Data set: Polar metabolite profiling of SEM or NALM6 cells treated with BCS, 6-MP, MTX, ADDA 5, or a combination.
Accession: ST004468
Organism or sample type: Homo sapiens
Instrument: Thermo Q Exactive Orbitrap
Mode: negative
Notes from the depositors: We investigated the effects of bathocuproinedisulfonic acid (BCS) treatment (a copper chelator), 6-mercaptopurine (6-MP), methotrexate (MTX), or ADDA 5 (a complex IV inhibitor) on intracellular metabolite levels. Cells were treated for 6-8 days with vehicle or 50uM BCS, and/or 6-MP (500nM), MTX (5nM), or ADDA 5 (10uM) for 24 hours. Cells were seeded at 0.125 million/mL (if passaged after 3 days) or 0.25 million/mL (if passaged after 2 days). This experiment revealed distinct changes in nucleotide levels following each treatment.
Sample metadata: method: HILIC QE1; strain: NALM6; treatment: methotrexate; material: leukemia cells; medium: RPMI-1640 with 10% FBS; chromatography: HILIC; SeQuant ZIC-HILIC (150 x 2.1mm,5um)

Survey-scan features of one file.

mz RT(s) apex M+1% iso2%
257.982 577 4.1e6 - -
110.025 577 3.2e6 - -
228.997 577 3.2e6 9 -
227.961 577 3.1e6 8 6
88.988 577 2.3e6 - -
100.041 577 2.2e6 - -
399.042 577 2.1e6 16 -
294.084 577 2.1e6 - -
437.019 577 2.0e6 22 -
161.009 577 1.9e6 - -
118.999 577 1.8e6 - -
72.993 577 1.5e6 - -
80.965 577 1.5e6 - -
88.004 577 1.2e6 - -
140.035 577 1.2e6 - -
109.041 577 1.2e6 - -
166.015 577 1.0e6 - -
185.010 577 1.0e6 - -
170.046 577 1.0e6 - -
365.084 577 9.2e5 16 -
154.981 577 9.1e5 - -
169.014 577 9.0e5 - -
133.014 577 8.1e5 - -
345.058 577 8.0e5 - -
453.995 577 8.0e5 - -
417.053 577 8.0e5 - -
76.970 577 7.9e5 - -
116.983 577 7.1e5 - -
168.984 577 7.1e5 - -
83.025 577 7.0e5 - -
113.025 577 6.7e5 - -
132.030 577 6.6e5 - -
379.033 577 6.5e5 - -
153.031 577 6.4e5 - -
438.983 577 6.2e5 10 -
167.005 577 6.1e5 - -
95.980 577 6.0e5 - -
121.041 577 5.9e5 - -
74.025 577 5.9e5 - -
123.009 577 5.9e5 - -
141.019 577 5.8e5 - -
337.089 577 5.8e5 - -
305.052 577 5.7e5 - -
142.015 577 5.7e5 - -
323.062 577 5.6e5 - -
335.074 577 5.5e5 - -
118.051 577 5.4e5 - -
350.976 577 5.2e5 - -
293.176 577 5.1e5 - -
86.001 577 4.9e5 - -
185.987 577 4.9e5 - -
144.030 577 4.5e5 - -
201.004 585 3.6e6 8 -
209.031 585 2.5e6 - -
80.965 585 1.5e6 - -
86.025 585 9.8e5 - -
112.988 585 9.6e5 - -
127.004 587 5.9e6 - -
185.009 587 9.1e5 - -
172.025 587 7.7e5 - -
167.005 587 4.7e5 - -
306.986 589 2.9e6 - -
302.052 589 2.7e6 12 -
227.961 589 1.4e6 - -
183.971 589 1.2e6 - -
333.060 589 7.7e5 11 -
173.009 594 4.4e6 - -
177.004 594 3.7e6 - -
106.023 594 1.3e6 - -
71.014 594 9.1e5 - -
161.009 594 8.8e5 - -
83.014 594 8.6e5 - -
164.028 594 7.8e5 - -
192.023 594 4.8e5 - -
275.022 597 7.2e6 10 2
306.986 597 5.4e6 14 7
377.018 597 5.1e6 12 3
395.969 597 4.0e6 - -
318.016 597 3.2e6 - -
333.028 597 3.2e6 9 -
362.006 597 2.9e6 - -
243.063 597 2.7e6 - -
395.028 597 2.6e6 11 4
348.026 597 2.1e6 - -
396.961 597 2.0e6 15 -
465.089 597 2.0e6 23 -
351.038 597 1.9e6 11 -
274.026 597 1.9e6 - -
161.046 597 1.7e6 - -
247.027 597 1.5e6 - -
376.021 597 1.4e6 - -
183.971 597 1.3e6 - -
580.956 597 1.3e6 - -
242.055 597 9.2e5 - -
382.966 597 8.8e5 - -
332.031 597 8.7e5 - -
259.985 597 8.3e5 - -
361.023 597 8.3e5 14 -
305.033 597 7.8e5 - -
321.027 597 6.9e5 - -
